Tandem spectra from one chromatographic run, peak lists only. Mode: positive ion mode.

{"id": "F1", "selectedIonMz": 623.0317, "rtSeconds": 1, "peakList": [[287.9476,5],[289.9420,8],[290.9281,4],[311.9442,5],[331.9535,12],[333.9500,4],[351.9598,8],[353.9580,6],[393.9684,25],[395.9659,6],[413.9767,17],[415.9730,14],[455.9880,19],[457.9810,7],[475.9951,23],[477.9874,40],[478.9926,5],[540.0050,100],[541.0081,11],[558.0162,35],[559.0209,4],[623.0319,92]]}

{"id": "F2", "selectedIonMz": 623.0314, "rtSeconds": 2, "peakList": [[269.9378,4],[289.9436,7],[290.9286,5],[291.9397,4],[331.9539,13],[351.9614,10],[353.9575,4],[373.9643,5],[393.9686,25],[395.9674,5],[413.9768,15],[415.9742,16],[455.9866,17],[457.9813,7],[475.9924,23],[477.9890,41],[478.9882,5],[540.0052,100],[541.0085,13],[558.0156,36],[559.0232,4],[623.0321,95]]}

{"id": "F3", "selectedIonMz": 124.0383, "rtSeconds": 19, "peakList": [[96.0308,6],[96.0468,9],[106.0340,5],[124.0389,100]]}

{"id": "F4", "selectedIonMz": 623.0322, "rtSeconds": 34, "peakList": [[245.9368,4],[269.9373,5],[289.9418,7],[290.9202,4],[329.9543,4],[331.9518,11],[333.9446,4],[351.9615,9],[353.9578,5],[393.9702,27],[413.9757,15],[415.9690,14],[455.9841,20],[457.9849,7],[475.9951,25],[477.9884,37],[478.9870,6],[540.0059,100],[541.0080,13],[558.0153,34],[559.0172,4],[623.0312,84]]}

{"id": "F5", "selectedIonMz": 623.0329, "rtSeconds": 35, "peakList": [[125.9895,5],[287.9472,6],[289.9431,6],[290.9275,4],[329.9604,7],[331.9552,11],[333.9503,5],[351.9595,9],[353.9560,5],[373.9653,4],[393.9704,23],[413.9770,18],[415.9723,14],[455.9864,19],[457.9842,9],[475.9915,26],[477.9884,41],[478.9873,4],[540.0065,100],[541.0086,11],[558.0178,33],[623.0318,86]]}

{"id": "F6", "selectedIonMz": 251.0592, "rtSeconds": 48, "peakList": [[96.0541,20],[97.0463,5],[108.0436,100],[109.0462,11],[110.0594,10],[120.0545,5],[124.0509,6],[126.0590,4],[140.0767,5],[156.0130,44],[176.0110,7],[185.0800,22],[192.0917,17],[193.0949,5],[205.1012,5]]}

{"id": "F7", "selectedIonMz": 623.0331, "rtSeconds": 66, "peakList": [[269.9370,5],[287.9476,5],[289.9429,7],[290.9264,4],[291.9370,5],[329.9596,4],[331.9521,13],[351.9594,9],[353.9559,5],[373.9638,6],[393.9695,24],[395.9655,5],[413.9753,15],[415.9712,14],[455.9877,19],[457.9832,7],[475.9948,25],[477.9879,41],[540.0068,100],[541.0101,11],[558.0179,33],[623.0314,89]]}

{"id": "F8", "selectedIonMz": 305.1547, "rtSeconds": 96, "peakList": [[216.0683,4],[227.0791,8],[227.8609,4],[230.0277,4],[242.0826,10],[243.0894,27],[245.0841,5],[246.1183,5],[257.0879,5],[257.1513,4],[258.0204,5],[259.0837,18],[260.0929,10],[274.0982,8],[305.1542,100]]}

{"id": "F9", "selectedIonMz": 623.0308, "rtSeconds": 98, "peakList": [[269.9358,5],[287.9470,5],[289.9404,6],[291.9371,5],[311.9490,5],[331.9510,12],[333.9454,4],[351.9589,8],[353.9521,5],[393.9707,22],[395.9640,5],[413.9772,14],[415.9719,13],[455.9880,21],[457.9826,8],[475.9948,25],[477.9905,38],[478.9818,5],[540.0059,100],[541.0139,13],[558.0168,33],[623.0310,89]]}

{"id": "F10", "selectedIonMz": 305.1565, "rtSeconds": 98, "peakList": [[112.0785,3],[162.0464,3],[174.0725,4],[183.1067,3],[184.1215,5],[203.0178,4],[206.9906,5],[231.0726,5],[242.0905,7],[243.0782,16],[244.0925,3],[258.0169,3],[259.0564,5],[259.0864,15],[260.0932,3],[274.1081,8],[305.1583,100]]}

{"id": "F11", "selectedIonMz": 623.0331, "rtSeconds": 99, "peakList": [[287.9471,6],[289.9406,8],[290.9313,5],[291.9399,5],[331.9509,12],[333.9486,5],[351.9585,8],[353.9548,6],[373.9632,5],[393.9701,22],[413.9739,15],[415.9715,14],[455.9875,21],[457.9831,6],[475.9941,23],[477.9902,37],[478.9816,5],[540.0062,100],[541.0092,14],[558.0170,34],[559.0189,5],[623.0312,84]]}

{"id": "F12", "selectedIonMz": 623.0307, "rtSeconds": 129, "peakList": [[125.9912,5],[287.9487,5],[289.9423,7],[291.9399,5],[331.9486,11],[333.9508,5],[351.9605,10],[353.9507,4],[373.9672,5],[393.9692,22],[413.9781,15],[415.9695,13],[455.9855,18],[457.9830,5],[475.9929,23],[477.9878,37],[478.9915,4],[540.0065,100],[541.0098,11],[558.0165,31],[559.0210,5],[623.0303,82]]}

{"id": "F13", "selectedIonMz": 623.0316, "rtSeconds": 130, "peakList": [[125.9909,4],[269.9367,4],[287.9466,5],[289.9438,7],[291.9365,5],[331.9513,12],[333.9478,4],[351.9591,10],[353.9543,4],[393.9694,23],[413.9761,17],[415.9716,13],[455.9878,20],[457.9838,5],[475.9934,23],[477.9889,40],[478.9782,5],[540.0057,100],[541.0097,14],[558.0170,30],[559.0198,4],[623.0306,92]]}

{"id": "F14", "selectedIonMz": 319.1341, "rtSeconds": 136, "peakList": [[109.0777,5],[142.0624,5],[145.1060,10],[161.1281,5],[167.9775,5],[171.0926,5],[175.0999,7],[180.1054,5],[189.0593,5],[201.0013,5],[207.0367,8],[209.0945,6],[217.0942,8],[233.1013,5],[251.0794,10],[261.1328,28],[262.1375,7],[277.0909,10],[319.1360,100]]}

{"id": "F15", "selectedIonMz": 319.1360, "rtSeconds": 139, "peakList": [[107.0556,2],[118.0813,2],[130.0979,2],[132.0808,3],[207.0601,2],[212.0985,2],[212.9688,2],[261.0615,3],[261.1292,36],[262.1324,2],[319.1355,100]]}

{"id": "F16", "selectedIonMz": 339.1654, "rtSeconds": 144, "peakList": [[108.0498,6],[134.0602,9],[181.0857,100],[182.0907,14],[183.0997,8],[190.0728,6],[203.0630,5],[211.1523,6],[221.0806,6],[236.0780,5],[282.1286,6],[296.2173,6],[314.9963,6],[339.1685,11]]}

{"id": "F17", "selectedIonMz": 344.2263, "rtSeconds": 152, "peakList": [[95.0151,5],[116.0615,5],[131.0921,5],[133.0856,100],[153.0725,7],[158.0228,6],[161.0569,8],[170.0780,5],[174.0623,6],[177.1076,17],[195.1281,10],[223.9668,7],[225.0930,7],[239.1508,8],[255.1265,7],[265.0779,5],[266.0594,6],[283.1805,6],[297.0526,6],[326.0102,5],[327.0880,7],[327.2036,44]]}

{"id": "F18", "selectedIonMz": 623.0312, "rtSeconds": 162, "peakList": [[287.9491,6],[289.9428,5],[290.9264,5],[291.9364,4],[329.9588,4],[331.9504,12],[351.9611,10],[353.9612,5],[393.9692,20],[395.9656,4],[413.9766,16],[415.9740,14],[455.9907,20],[457.9785,9],[475.9940,24],[477.9893,39],[478.9848,6],[540.0069,100],[541.0078,13],[558.0180,36],[559.0189,5],[623.0320,97]]}

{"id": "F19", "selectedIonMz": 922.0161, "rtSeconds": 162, "peakList": [[279.0884,1],[300.9997,1],[301.0735,21],[302.0345,1],[302.0648,2],[303.0496,2],[305.1204,1],[565.9664,1],[677.9710,1],[789.9783,2],[920.4017,1],[922.0132,100]]}

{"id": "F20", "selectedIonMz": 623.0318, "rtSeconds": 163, "peakList": [[269.9363,6],[287.9460,5],[289.9413,8],[290.9288,5],[311.9465,5],[331.9534,13],[351.9583,10],[353.9541,5],[373.9651,5],[393.9708,24],[395.9686,5],[413.9767,16],[415.9697,13],[455.9868,21],[457.9769,6],[475.9925,25],[477.9888,37],[540.0056,100],[541.0095,12],[558.0188,31],[559.0229,6],[623.0318,87]]}

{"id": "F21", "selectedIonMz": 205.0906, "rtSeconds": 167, "peakList": [[100.9874,18],[117.0359,7],[119.0011,16],[137.0062,17],[139.0502,43],[143.0009,6],[145.0184,25],[152.0362,5],[155.0258,14],[160.0773,7],[161.0125,9],[161.0678,79],[162.0599,7],[163.0269,64],[167.0194,7],[174.0744,9],[179.0208,9],[181.0062,11],[181.0369,100],[183.0778,77],[189.0438,51],[205.0887,48]]}

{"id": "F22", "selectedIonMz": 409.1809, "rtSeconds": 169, "peakList": [[349.1813,38],[350.1843,6],[407.1871,100],[409.1857,7]]}

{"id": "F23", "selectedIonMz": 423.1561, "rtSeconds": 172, "peakList": [[207.0519,6],[251.0793,8],[277.0973,7],[305.1463,5],[321.1225,4],[363.1610,69],[364.1654,11],[421.1665,100],[423.1552,29]]}

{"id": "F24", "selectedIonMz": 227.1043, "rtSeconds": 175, "peakList": [[119.0016,7],[137.0098,7],[139.0499,15],[145.0216,9],[161.0619,29],[163.0288,28],[166.0488,16],[174.0752,5],[181.0386,41],[183.0797,35],[189.0446,22],[205.0908,49],[207.0532,100],[208.0580,7],[225.0625,18],[227.1040,77]]}

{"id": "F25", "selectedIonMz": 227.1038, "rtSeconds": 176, "peakList": [[119.0009,5],[137.0126,6],[139.0524,24],[145.0169,12],[148.0536,4],[161.0653,30],[163.0265,40],[174.0688,7],[181.0383,36],[183.0760,36],[189.0411,30],[205.0878,51],[207.0529,100],[208.0589,12],[223.0505,6],[225.0624,20],[227.1051,54]]}

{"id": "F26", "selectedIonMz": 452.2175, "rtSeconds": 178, "peakList": [[393.2080,100],[394.2103,19],[452.2176,75]]}

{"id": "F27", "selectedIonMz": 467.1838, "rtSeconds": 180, "peakList": [[255.1157,5],[321.1273,4],[340.1870,4],[349.1123,4],[349.1826,14],[406.1436,4],[407.1169,5],[407.1858,65],[408.1832,12],[409.1906,5],[435.2107,4],[465.1925,100],[465.2894,5],[467.1885,19]]}

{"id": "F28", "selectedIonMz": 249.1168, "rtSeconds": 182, "peakList": [[137.0070,6],[139.0517,11],[145.0139,6],[152.0569,5],[161.0660,29],[163.0282,19],[166.0837,7],[174.0724,6],[180.1022,10],[181.0379,31],[183.0778,31],[189.0411,21],[190.0849,7],[196.0809,13],[205.0904,32],[207.0531,69],[208.0552,8],[208.0968,32],[225.0635,16],[227.1043,64],[233.0682,29],[249.1157,100]]}

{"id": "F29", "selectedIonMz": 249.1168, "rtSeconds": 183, "peakList": [[139.0509,16],[145.0196,11],[161.0633,39],[163.0258,14],[167.0552,9],[174.0703,7],[181.0386,36],[183.0805,28],[189.0429,24],[190.0862,7],[193.0626,6],[196.0801,7],[205.0410,5],[205.0900,42],[207.0533,100],[208.0634,6],[208.0980,21],[218.0996,7],[225.0674,23],[227.1044,68],[233.0711,40],[249.1139,72]]}

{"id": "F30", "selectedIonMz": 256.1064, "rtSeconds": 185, "peakList": [[139.0532,28],[146.0362,19],[151.0231,20],[159.0470,25],[161.0659,96],[163.0278,29],[169.0407,22],[174.0717,34],[177.0435,56],[181.0358,50],[183.0764,76],[189.0471,24],[195.0576,32],[196.0879,17],[203.0706,24],[205.0906,78],[207.0550,98],[221.0681,23],[225.0605,23],[227.1045,38],[233.0683,38],[251.0788,100]]}

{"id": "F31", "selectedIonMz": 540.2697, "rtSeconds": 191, "peakList": [[481.2610,78],[482.2653,20],[483.2675,4],[540.2702,100]]}

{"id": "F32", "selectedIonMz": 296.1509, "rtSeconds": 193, "peakList": [[123.0243,27],[161.0659,22],[163.0313,20],[169.0003,20],[189.0441,23],[193.0628,100],[195.0587,45],[207.0566,33],[208.0560,26],[219.0757,42],[233.0648,27],[251.0788,95],[252.0670,31],[253.0797,22],[255.0706,21],[263.1054,33],[272.1333,24],[277.0916,64],[278.1022,35],[279.0970,22],[281.0872,24],[294.1464,79]]}

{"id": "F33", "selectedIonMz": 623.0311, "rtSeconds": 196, "peakList": [[269.9376,4],[287.9468,5],[289.9425,7],[290.9305,4],[329.9566,4],[331.9539,12],[333.9458,5],[351.9595,9],[353.9566,4],[393.9695,22],[395.9685,5],[413.9749,13],[415.9720,14],[455.9866,21],[457.9796,6],[475.9949,23],[477.9897,39],[478.9916,6],[540.0059,100],[541.0076,11],[558.0159,36],[623.0319,97]]}

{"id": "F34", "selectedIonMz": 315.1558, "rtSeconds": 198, "peakList": [[133.0867,5],[161.0650,4],[174.0742,7],[177.1114,4],[181.0347,4],[183.0775,7],[193.0629,6],[196.0862,8],[205.0919,6],[207.0524,12],[218.0994,8],[225.0650,5],[227.1010,5],[233.0674,7],[240.1131,7],[249.1105,5],[251.0801,30],[262.1210,5],[271.1300,12],[277.0965,22],[293.1437,28],[315.1549,100]]}

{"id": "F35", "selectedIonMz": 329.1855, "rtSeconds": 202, "peakList": [[123.0237,10],[131.0674,19],[133.0872,100],[134.0926,9],[147.0188,10],[149.0343,12],[153.0723,9],[167.0492,19],[175.0513,14],[175.0921,16],[177.1073,45],[178.1208,9],[193.0645,58],[194.0649,11],[217.1108,13],[219.0826,17],[233.0365,16],[262.9878,8],[263.1088,29],[305.0270,9],[307.1359,19],[327.0749,32]]}

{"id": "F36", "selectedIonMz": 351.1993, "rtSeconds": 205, "peakList": [[131.0433,6],[131.0672,9],[133.0842,100],[134.0900,9],[175.0942,6],[177.1112,65],[178.1168,9],[193.0642,32],[195.1228,7],[199.0939,7],[217.1029,10],[219.0772,8],[221.1408,12],[239.1627,6],[250.0968,6],[263.1023,14],[283.1779,8],[287.1374,7],[304.1328,6],[307.1361,9],[331.1718,8],[349.1809,13]]}

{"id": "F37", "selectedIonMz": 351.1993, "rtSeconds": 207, "peakList": [[133.0858,93],[147.1181,25],[153.1308,40],[157.0753,24],[159.0837,26],[163.1153,29],[175.0882,34],[177.1087,100],[179.1037,30],[187.1492,46],[193.0684,26],[205.0953,25],[223.1023,27],[232.0462,33],[248.0873,24],[263.1108,24],[273.1303,44],[287.1383,42],[333.1328,43],[334.1248,24],[349.1591,48],[349.2130,28]]}

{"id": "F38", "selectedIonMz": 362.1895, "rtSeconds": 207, "peakList": [[133.0830,47],[163.0692,38],[167.0046,37],[177.1138,39],[193.0652,38],[207.0540,36],[226.0841,43],[227.0813,44],[240.1118,41],[241.0940,84],[255.1151,67],[257.0907,45],[269.0901,46],[269.1330,38],[273.1145,43],[277.1019,46],[287.1018,100],[288.0872,44],[301.1199,73],[303.0899,37],[315.1310,55],[319.1177,43]]}

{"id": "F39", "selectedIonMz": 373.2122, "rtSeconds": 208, "peakList": [[131.0672,7],[133.0615,8],[133.0865,100],[134.0897,5],[144.0747,5],[152.0714,15],[153.0766,5],[166.0816,6],[177.1099,53],[193.0555,6],[194.0818,75],[195.0828,7],[199.0923,6],[221.1371,19],[239.1385,5],[243.1197,5],[263.1024,4],[283.1701,7],[287.1476,4],[297.9973,5],[305.1568,4],[331.1615,5]]}

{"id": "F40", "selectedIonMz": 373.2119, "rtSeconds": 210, "peakList": [[133.0870,37],[148.0770,4],[152.0713,40],[177.1096,29],[194.0795,100],[195.0797,8],[195.1184,5],[239.1524,5]]}

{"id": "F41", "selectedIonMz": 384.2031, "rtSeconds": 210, "peakList": [[103.0412,10],[133.0853,43],[134.0864,12],[177.1098,30],[178.1139,18],[193.0545,9],[196.1394,10],[240.1145,9],[251.0697,14],[265.1619,10],[277.0929,9],[283.1784,13],[301.0008,10],[311.0188,10],[319.0450,9],[323.1041,11],[327.0775,12],[331.1621,12],[331.1976,13],[333.1673,10],[352.1118,9],[384.1996,100]]}

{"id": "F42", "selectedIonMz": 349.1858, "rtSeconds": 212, "peakList": [[231.0870,19],[242.0776,5],[243.0857,60],[244.0924,17],[257.0986,13],[258.1074,7],[259.0815,100],[260.0865,11],[273.0988,9],[274.1050,47],[275.1121,9],[288.1231,8],[289.1248,19]]}

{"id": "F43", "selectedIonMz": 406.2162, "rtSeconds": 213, "peakList": [[133.0602,13],[133.0865,41],[165.1104,13],[177.1101,40],[181.1095,9],[195.1210,10],[241.1013,9],[251.0785,17],[254.1442,10],[255.0776,9],[255.1152,16],[266.0380,10],[266.1566,9],[272.1548,9],[289.0880,11],[299.9738,12],[312.0941,12],[329.0958,17],[331.1552,11],[403.7185,13],[404.1895,12],[406.2167,100]]}

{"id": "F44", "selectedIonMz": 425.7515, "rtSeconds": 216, "peakList": [[131.0694,16],[133.0879,78],[177.1137,100],[179.1186,16],[193.0683,19],[195.0919,17],[195.1197,17],[207.0512,18],[211.0699,18],[221.1364,75],[235.1496,19],[251.0613,29],[251.0889,16],[259.0679,16],[260.0714,17],[262.1158,30],[277.0848,32],[283.1474,17],[283.1775,27],[284.0521,17],[328.2409,19],[331.1474,16]]}

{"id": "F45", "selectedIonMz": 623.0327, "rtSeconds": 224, "peakList": [[269.9377,5],[287.9457,5],[289.9415,7],[290.9265,5],[291.9379,5],[329.9560,5],[331.9492,11],[351.9558,8],[353.9564,6],[373.9660,5],[393.9698,26],[395.9651,6],[413.9759,17],[415.9712,15],[455.9885,19],[457.9872,7],[475.9943,25],[477.9900,39],[540.0070,100],[541.0109,10],[558.0153,36],[623.0310,91]]}

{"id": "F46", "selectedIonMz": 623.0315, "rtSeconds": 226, "peakList": [[269.9379,5],[289.9439,6],[291.9379,4],[331.9521,14],[351.9608,9],[353.9558,6],[393.9689,24],[395.9659,5],[413.9781,17],[415.9734,16],[455.9875,23],[457.9879,5],[475.9912,23],[477.9898,41],[478.9880,6],[540.0062,100],[541.0093,12],[558.0172,33],[559.0242,4],[623.0342,88]]}

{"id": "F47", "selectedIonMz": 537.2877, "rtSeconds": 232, "peakList": [[126.0269,5],[130.0530,6],[147.1181,11],[147.9953,5],[152.0696,6],[167.0806,6],[195.0627,6],[201.1265,5],[211.1147,6],[249.0845,6],[265.1810,6],[377.2412,5],[389.1727,5],[414.1042,5],[437.2426,31],[438.2352,8],[495.1558,12],[495.2413,100],[496.1922,9],[496.2419,18],[497.2625,10],[537.2883,94]]}

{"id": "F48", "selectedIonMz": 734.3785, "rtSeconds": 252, "peakList": [[126.0205,11],[145.1029,8],[157.1015,5],[159.1153,16],[161.1295,22],[171.1113,6],[175.1462,9],[185.1307,10],[187.1446,6],[199.1476,33],[213.1663,13],[227.1855,6],[250.1105,10],[253.1948,10],[255.2109,9],[361.2899,7],[379.2935,29],[380.3000,5],[424.2554,9],[504.3119,100],[505.3158,34],[506.2970,12]]}

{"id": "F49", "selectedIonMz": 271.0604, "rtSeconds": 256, "peakList": [[126.0562,6],[149.0223,13],[150.0342,5],[152.0995,5],[153.0045,9],[156.0113,6],[187.0075,7],[187.1016,18],[189.0704,5],[197.0507,7],[201.0186,6],[211.1120,6],[212.1806,6],[213.1335,5],[215.0695,18],[216.0686,7],[224.0414,5],[225.0269,6],[225.0585,6],[243.0643,29],[253.0436,8],[271.0638,100]]}

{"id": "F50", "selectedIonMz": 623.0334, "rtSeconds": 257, "peakList": [[269.9371,4],[287.9458,5],[289.9407,6],[291.9420,5],[331.9528,13],[351.9570,11],[353.9536,4],[393.9716,23],[395.9675,4],[413.9744,14],[415.9726,14],[455.9860,19],[457.9827,6],[475.9941,23],[477.9891,33],[478.9901,5],[540.0073,100],[541.0117,12],[558.0168,33],[623.0335,87]]}

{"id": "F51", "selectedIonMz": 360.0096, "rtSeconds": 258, "peakList": [[121.0685,12],[123.0858,7],[138.0551,6],[177.1369,8],[183.0823,6],[226.0739,8],[229.0968,19],[240.0874,9],[241.0986,80],[242.1008,8],[255.1131,19],[256.0948,41],[257.0943,6],[261.1008,7],[269.1968,8],[283.1045,100],[284.0976,17],[297.1902,9],[301.1156,9],[302.0976,7],[302.1139,7],[343.1933,15]]}

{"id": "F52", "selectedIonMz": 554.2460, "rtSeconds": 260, "peakList": [[95.0866,4],[119.0845,4],[126.0219,7],[148.0011,5],[149.1214,4],[197.1270,5],[199.1504,4],[213.1712,5],[271.2036,4],[377.2415,5],[395.2928,4],[484.2574,4],[500.2206,4],[502.2672,6],[502.2975,7],[503.2334,4],[520.3127,5],[521.2974,4],[536.1766,5],[536.2390,14],[537.2405,4],[554.2487,100]]}

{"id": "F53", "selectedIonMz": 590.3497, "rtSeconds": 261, "peakList": [[126.0114,15],[128.0107,6],[141.0220,5],[147.0808,5],[148.0025,10],[159.0920,7],[226.1286,6],[227.1523,6],[235.2022,5],[262.2581,8],[299.2306,6],[311.1794,5],[337.1693,5],[337.2460,6],[399.3224,9],[414.3177,100],[415.3151,20],[431.2519,10],[536.2126,6],[537.3060,7],[556.2551,6],[590.3414,27]]}

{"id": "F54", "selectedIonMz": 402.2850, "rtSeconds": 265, "peakList": [[107.0852,10],[137.1337,11],[163.1500,10],[165.0929,8],[199.1233,15],[199.1663,12],[200.0971,15],[221.0884,15],[227.1162,16],[241.0938,10],[255.1091,33],[271.1075,9],[273.0819,9],[273.1235,100],[274.1252,12],[283.1088,25],[301.1181,34],[302.1082,14],[315.1240,9],[343.1201,9],[361.1410,11],[402.2876,14]]}

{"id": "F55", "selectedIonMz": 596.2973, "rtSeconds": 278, "peakList": [[148.0051,98],[258.0307,19],[415.2623,47],[416.2611,11],[416.3420,15],[417.3356,15],[522.2531,17],[523.2773,16],[524.2719,11],[540.2281,13],[540.2822,49],[541.2665,18],[542.2646,18],[558.2822,20],[560.2206,10],[560.2872,12],[561.2824,11],[576.2941,18],[578.2765,22],[579.2902,15],[594.2814,22],[596.2947,100]]}

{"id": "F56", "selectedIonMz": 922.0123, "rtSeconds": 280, "peakList": [[119.0852,1],[123.0818,1],[189.1709,1],[289.1787,1],[464.2186,2],[464.2779,11],[465.2836,2],[466.2904,2],[467.2806,1],[482.6691,1],[484.1862,1],[492.3336,1],[502.3018,1],[544.2720,3],[545.2349,1],[602.3021,3],[612.0775,1],[612.2690,2],[677.9613,2],[790.0018,2],[849.3499,1],[922.0146,100]]}

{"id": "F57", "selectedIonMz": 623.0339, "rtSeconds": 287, "peakList": [[269.9360,4],[287.9471,5],[289.9410,6],[329.9572,5],[331.9512,13],[333.9503,5],[351.9629,9],[353.9556,5],[373.9631,5],[393.9702,23],[395.9657,5],[413.9792,14],[415.9755,14],[455.9854,21],[457.9828,7],[475.9929,22],[477.9874,39],[478.9900,6],[540.0055,100],[541.0032,11],[558.0153,31],[623.0333,85]]}

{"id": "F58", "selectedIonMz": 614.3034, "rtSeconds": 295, "peakList": [[504.3132,7],[556.2143,8],[557.2430,4],[558.2283,44],[559.2321,18],[560.2428,6],[571.2632,12],[574.2124,4],[575.2322,4],[576.2416,100],[577.2520,28],[578.2424,14],[579.2339,5],[589.2692,12],[594.1996,8],[594.2597,20],[595.2573,9],[596.2611,7],[596.2988,11],[597.2934,5],[612.2703,27],[614.3090,45]]}

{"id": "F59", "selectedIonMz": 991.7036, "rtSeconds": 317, "peakList": [[396.3251,9],[414.3346,25],[415.3394,8],[506.3292,100],[507.3318,32],[508.3327,9],[524.3391,7]]}

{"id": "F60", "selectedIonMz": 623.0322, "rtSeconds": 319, "peakList": [[289.9429,7],[291.9389,5],[329.9585,4],[331.9522,12],[351.9577,7],[353.9518,5],[373.9659,4],[393.9704,19],[413.9756,13],[415.9749,13],[455.9864,18],[457.9842,7],[475.9925,21],[477.9895,40],[478.9841,6],[540.0057,100],[541.0076,13],[558.0186,32],[559.0206,4],[623.0312,94]]}

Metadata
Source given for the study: animalia
Acquired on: maXis
Preparation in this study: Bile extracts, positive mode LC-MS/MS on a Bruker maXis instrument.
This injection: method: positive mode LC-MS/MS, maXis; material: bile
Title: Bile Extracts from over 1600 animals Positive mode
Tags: Bile Acids, Animals, Bile Salts
